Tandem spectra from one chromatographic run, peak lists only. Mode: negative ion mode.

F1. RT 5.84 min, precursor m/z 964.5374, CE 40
113.9247 | 1; 115.9194 | 100; 116.9272 | 4; 158.9746 | 24; 265.7843 | 1; 378.8670 | 1; 959.6420 | 2

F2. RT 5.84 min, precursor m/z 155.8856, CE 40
58.0284 | 1; 84.0438 | 1; 111.1307 | 1; 139.8909 | 9; 155.8860 | 100

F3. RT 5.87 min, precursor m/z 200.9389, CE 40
62.0618 | 1; 66.9975 | 2; 86.0331 | 1; 92.9942 | 2; 99.9243 | 2; 129.1011 | 2; 130.0495 | 9; 132.9897 | 3; 140.9940 | 2; 142.8972 | 4; 158.8921 | 100; 159.8920 | 2; 160.9847 | 2; 161.0015 | 2; 180.9911 | 7; 181.0075 | 3; 200.9395 | 15

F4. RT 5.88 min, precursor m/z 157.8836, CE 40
58.0283 | 15; 69.9338 | 1; 98.0595 | 2; 112.0752 | 1; 113.9248 | 1; 114.0909 | 5; 115.9194 | 1; 116.0704 | 17; 125.9273 | 2; 138.0328 | 1; 140.0706 | 4; 141.8893 | 9; 157.8843 | 100

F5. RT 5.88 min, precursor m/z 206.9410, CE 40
75.0017 | 3; 92.9941 | 5; 116.9942 | 7; 118.9917 | 9; 123.0049 | 2; 136.9846 | 2; 143.0487 | 2; 147.8923 | 2; 148.8994 | 4; 162.9818 | 8; 164.8945 | 100; 166.9919 | 6; 174.8599 | 7; 186.9992 | 7; 206.9419 | 14

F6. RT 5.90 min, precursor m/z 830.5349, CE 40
59.0122 | 6; 78.9574 | 33; 91.9325 | 5; 102.0725 | 5; 133.8279 | 6; 156.9355 | 5; 267.8702 | 5; 269.9359 | 5; 283.2434 | 31; 296.3173 | 6; 327.2332 | 100; 351.7905 | 6; 494.7642 | 6; 504.8826 | 5; 520.3048 | 14; 552.5426 | 5; 830.5344 | 40

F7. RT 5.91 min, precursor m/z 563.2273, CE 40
145.8892 | 2; 160.8839 | 1; 160.8930 | 1; 161.8844 | 13; 161.8942 | 6; 162.8924 | 100; 177.8801 | 3; 178.8875 | 7; 531.2386 | 55

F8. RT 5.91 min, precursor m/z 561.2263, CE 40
54.9938 | 1; 57.9303 | 1; 129.8786 | 1; 158.8843 | 3; 159.8833 | 10; 159.8946 | 25; 160.8917 | 100; 175.8785 | 3; 176.8867 | 6; 259.8259 | 1; 529.2380 | 56

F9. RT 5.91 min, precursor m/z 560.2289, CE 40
142.8901 | 2; 143.8979 | 2; 157.8845 | 3; 158.8837 | 6; 158.8925 | 12; 159.8929 | 100; 174.8800 | 2; 175.8873 | 6; 202.2232 | 1; 304.3326 | 1; 528.2392 | 49

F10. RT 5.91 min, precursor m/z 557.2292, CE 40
139.8911 | 1; 140.8989 | 1; 155.8860 | 18; 156.8938 | 100; 171.8814 | 2; 172.8888 | 5; 190.9968 | 1; 390.9975 | 1; 525.2393 | 40

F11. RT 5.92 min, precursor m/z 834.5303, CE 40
78.9575 | 36; 114.0799 | 9; 152.9943 | 13; 185.9676 | 9; 269.2491 | 75; 283.2430 | 33; 303.2327 | 16; 327.2337 | 100; 377.8187 | 12; 488.1069 | 10; 831.4490 | 11; 834.5344 | 53

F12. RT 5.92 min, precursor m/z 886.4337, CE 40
62.9625 | 3; 78.9575 | 100; 99.9242 | 7; 110.9609 | 3; 115.9191 | 14; 116.9272 | 34; 163.8958 | 5; 177.9118 | 4; 178.8834 | 11; 179.8913 | 36; 180.8993 | 15; 196.8938 | 44; 212.0215 | 4; 219.9237 | 9; 244.1988 | 4; 262.9651 | 5; 399.2305 | 9; 464.0572 | 4; 526.2031 | 90; 544.2162 | 9; 638.2292 | 3; 661.5864 | 5; 850.4070 | 4; 854.4473 | 6

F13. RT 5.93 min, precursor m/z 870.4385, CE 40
61.9868 | 6; 62.9625 | 4; 78.9575 | 100; 96.9685 | 2; 99.9243 | 30; 114.9479 | 9; 115.9193 | 18; 116.9273 | 4; 141.9589 | 9; 163.8963 | 2; 177.9122 | 3; 178.8831 | 2; 179.8911 | 37; 180.8993 | 11; 181.9075 | 3; 196.8941 | 47; 204.9243 | 3; 205.9309 | 2; 219.9231 | 4; 224.8720 | 2; 262.1441 | 2; 263.2387 | 4; 327.2329 | 3; 399.2310 | 9; 457.7279 | 2; 483.1624 | 2; 484.1662 | 3; 507.1263 | 3; 524.1874 | 5; 526.2049 | 22; 542.1982 | 5; 544.2118 | 4; 810.3990 | 13; 852.4337 | 13; 866.4012 | 4; 870.4438 | 17

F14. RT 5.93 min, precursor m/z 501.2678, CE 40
75.9370 | 1; 90.9768 | 1; 97.9310 | 1; 99.9243 | 100; 115.9194 | 17; 116.9272 | 53; 117.9348 | 3; 131.9145 | 2; 132.9221 | 9; 296.9968 | 1; 318.3730 | 1

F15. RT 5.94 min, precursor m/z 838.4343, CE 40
71.0238 | 12; 78.9575 | 100; 99.9244 | 29; 115.9193 | 31; 141.9582 | 15; 179.8913 | 23; 196.8941 | 38; 277.8935 | 13; 279.2327 | 73; 327.2343 | 16; 395.7658 | 13; 484.2540 | 14; 778.3896 | 41; 838.4363 | 90

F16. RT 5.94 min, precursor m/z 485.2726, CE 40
99.9243 | 9; 115.9194 | 100; 116.9272 | 95; 127.0860 | 2; 151.9962 | 2; 193.1599 | 3; 226.9333 | 2; 485.2708 | 15

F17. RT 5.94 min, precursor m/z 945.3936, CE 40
67.9372 | 7; 78.9575 | 59; 138.0056 | 8; 143.8973 | 11; 159.8929 | 28; 239.8613 | 32; 339.7811 | 8; 344.9686 | 9; 368.2950 | 10; 464.4581 | 9; 520.7775 | 12; 585.1648 | 23; 588.3272 | 9; 626.9583 | 9; 722.3035 | 9; 913.4078 | 100

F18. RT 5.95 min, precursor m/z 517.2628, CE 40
71.9980 | 19; 89.0814 | 21; 93.9644 | 18; 99.9244 | 23; 115.9192 | 100; 116.9273 | 91; 206.2156 | 24; 348.2035 | 19

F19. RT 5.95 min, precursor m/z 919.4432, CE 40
78.9575 | 100; 112.9842 | 23; 118.9443 | 6; 139.9065 | 8; 140.0106 | 6; 155.9020 | 9; 214.9394 | 8; 250.9425 | 7; 252.9578 | 13; 270.9662 | 15; 383.1932 | 6; 460.2836 | 10; 519.2195 | 15; 563.2045 | 34; 827.4233 | 15

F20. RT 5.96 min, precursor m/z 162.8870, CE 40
68.9943 | 10; 92.9943 | 100; 94.9925 | 12; 118.9917 | 14; 119.0492 | 8; 142.9918 | 48; 145.8895 | 87

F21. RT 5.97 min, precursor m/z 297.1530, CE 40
62.9625 | 5; 115.9189 | 2; 183.0113 | 54; 184.0179 | 2; 195.9834 | 2; 197.0268 | 7; 216.0094 | 3; 228.9895 | 4; 256.9839 | 3; 276.9890 | 2; 297.1530 | 100

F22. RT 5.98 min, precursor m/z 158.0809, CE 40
58.0283 | 23; 98.0596 | 3; 99.9244 | 4; 100.9321 | 2; 112.0752 | 1; 113.9249 | 1; 114.0910 | 7; 115.9194 | 100; 116.0704 | 27; 116.9274 | 4; 140.0705 | 7; 141.8899 | 5; 142.8900 | 3; 158.0813 | 12

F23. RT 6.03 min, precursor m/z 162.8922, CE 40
68.9942 | 1; 69.9749 | 1; 91.0174 | 1; 92.9942 | 7; 94.9926 | 1; 114.9985 | 1; 118.9913 | 1; 119.0485 | 1; 142.9918 | 4; 145.8895 | 5; 162.8926 | 100

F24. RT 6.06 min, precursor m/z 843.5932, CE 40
75.8899 | 4; 115.9194 | 100; 158.9746 | 23; 180.8704 | 4; 229.9973 | 4; 256.2377 | 4; 279.7799 | 4; 526.8100 | 4; 665.4518 | 4; 811.4247 | 5

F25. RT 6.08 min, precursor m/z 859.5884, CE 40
115.9194 | 100; 116.9275 | 3; 118.9283 | 2; 118.9711 | 2; 143.8872 | 3; 158.9748 | 27; 213.7799 | 3; 698.0397 | 3

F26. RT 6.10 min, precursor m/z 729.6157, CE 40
83.9698 | 76; 175.1097 | 84; 594.4186 | 100; 617.6118 | 78

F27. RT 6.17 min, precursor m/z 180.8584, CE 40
68.9940 | 2; 79.9558 | 1; 89.0019 | 1; 92.9927 | 2; 104.9941 | 1; 132.9893 | 2; 136.9827 | 3; 140.9948 | 2; 160.9852 | 1; 161.0001 | 1; 163.8866 | 5; 164.8943 | 3; 180.8583 | 100

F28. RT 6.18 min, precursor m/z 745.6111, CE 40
52.8941 | 46; 78.9575 | 100; 125.8529 | 44; 162.9069 | 40; 177.1209 | 49; 279.2303 | 53; 328.8726 | 45; 699.6016 | 81

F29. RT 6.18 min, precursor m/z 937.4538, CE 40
71.9007 | 7; 78.9575 | 100; 139.9067 | 12; 151.0007 | 7; 152.9944 | 14; 158.0354 | 8; 227.9237 | 12; 230.1995 | 7; 245.9367 | 9; 272.8969 | 7; 376.4460 | 8; 562.1830 | 10; 581.2175 | 50; 918.5014 | 7

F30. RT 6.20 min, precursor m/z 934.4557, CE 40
71.9684 | 11; 78.9576 | 86; 99.9243 | 28; 115.9194 | 15; 196.8941 | 100; 468.8842 | 13; 830.4160 | 25

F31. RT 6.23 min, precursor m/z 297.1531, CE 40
57.0571 | 1; 62.9626 | 2; 140.9939 | 1; 145.8427 | 1; 170.0027 | 1; 183.0114 | 43; 184.0195 | 2; 197.0274 | 5; 216.0092 | 2; 218.7905 | 1; 228.9888 | 2; 252.7657 | 1; 256.9843 | 3; 257.0063 | 2; 276.9901 | 2; 297.1529 | 100

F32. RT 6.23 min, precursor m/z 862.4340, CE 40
78.9575 | 100; 96.9683 | 6; 99.9243 | 32; 114.9484 | 4; 115.9195 | 23; 141.9591 | 10; 152.9947 | 19; 163.8966 | 6; 179.8914 | 23; 180.8996 | 9; 196.0375 | 10; 196.8945 | 42; 255.2337 | 38; 327.2353 | 7; 391.2296 | 7; 403.7419 | 4; 518.1964 | 22; 802.3970 | 21; 844.4214 | 14; 848.1346 | 5; 862.4292 | 29

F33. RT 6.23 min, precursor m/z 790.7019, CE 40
78.9576 | 100; 80.9949 | 7; 96.9680 | 11; 152.9952 | 42; 154.0000 | 9; 224.0710 | 7; 255.2331 | 72; 281.2496 | 41; 283.2425 | 19; 327.2334 | 61; 417.2444 | 14; 421.4155 | 36; 439.4223 | 12; 447.5076 | 12; 480.3116 | 11; 561.9895 | 9; 703.6743 | 54

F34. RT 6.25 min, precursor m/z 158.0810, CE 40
58.0283 | 24; 98.0598 | 5; 99.9245 | 4; 100.9319 | 1; 112.0751 | 2; 113.9249 | 1; 114.0912 | 9; 115.9194 | 100; 116.0704 | 31; 116.9275 | 4; 140.0707 | 6; 141.8892 | 2; 158.0813 | 12

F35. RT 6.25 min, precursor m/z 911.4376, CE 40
78.9575 | 100; 114.9134 | 7; 123.8328 | 6; 132.0199 | 7; 134.9724 | 7; 140.0108 | 10; 196.0369 | 12; 224.0994 | 8; 255.2330 | 21; 270.9663 | 14; 481.8241 | 8; 511.2115 | 19; 527.2023 | 12; 555.2023 | 35; 556.0504 | 8; 584.2343 | 8; 627.1991 | 10; 660.7837 | 8; 819.4279 | 22

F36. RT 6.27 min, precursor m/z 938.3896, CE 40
78.9575 | 57; 121.9998 | 7; 152.9949 | 6; 159.8926 | 10; 160.8918 | 29; 167.9240 | 6; 239.8608 | 24; 240.8597 | 38; 255.2336 | 13; 302.3674 | 7; 304.8193 | 6; 306.3474 | 6; 311.7331 | 7; 578.1592 | 17; 906.4017 | 100

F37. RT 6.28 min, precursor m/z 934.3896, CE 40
68.9269 | 9; 78.9575 | 74; 97.1155 | 9; 156.8940 | 41; 196.8953 | 12; 236.8610 | 70; 261.8940 | 12; 308.3411 | 10; 308.3785 | 8; 361.0779 | 8; 395.1236 | 14; 489.4225 | 9; 574.1611 | 27; 886.2426 | 9; 902.4012 | 100

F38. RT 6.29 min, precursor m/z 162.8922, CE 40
91.0175 | 1; 92.9943 | 7; 94.9926 | 2; 114.9989 | 1; 116.9195 | 2; 118.9917 | 1; 119.0491 | 1; 135.0431 | 1; 142.9917 | 4; 145.8894 | 6; 147.0007 | 1; 162.8926 | 100

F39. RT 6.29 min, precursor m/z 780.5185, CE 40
78.9576 | 22; 102.0597 | 17; 203.0132 | 18; 303.2326 | 100; 316.8814 | 21; 438.9594 | 19; 780.5192 | 50

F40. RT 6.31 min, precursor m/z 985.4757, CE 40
78.9575 | 100; 99.9244 | 23; 115.9193 | 27; 116.9273 | 38; 118.0352 | 9; 179.8913 | 39; 180.8992 | 19; 196.8945 | 38; 283.2651 | 13; 324.9422 | 13; 471.8718 | 10; 503.1903 | 12; 588.5681 | 10; 605.9945 | 11; 967.4514 | 15; 985.4808 | 63

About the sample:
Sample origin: Mus musculus
Instrument: Thermo Q Exactive Plus Orbitrap
Preparation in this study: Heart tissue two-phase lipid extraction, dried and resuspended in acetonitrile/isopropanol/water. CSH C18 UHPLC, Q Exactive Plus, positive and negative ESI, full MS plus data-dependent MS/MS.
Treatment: transverse aortic constriction
Time: 8 weeks post-surgery
Method: negative ion mode, reversed phase C18
Material: heart
Genotype: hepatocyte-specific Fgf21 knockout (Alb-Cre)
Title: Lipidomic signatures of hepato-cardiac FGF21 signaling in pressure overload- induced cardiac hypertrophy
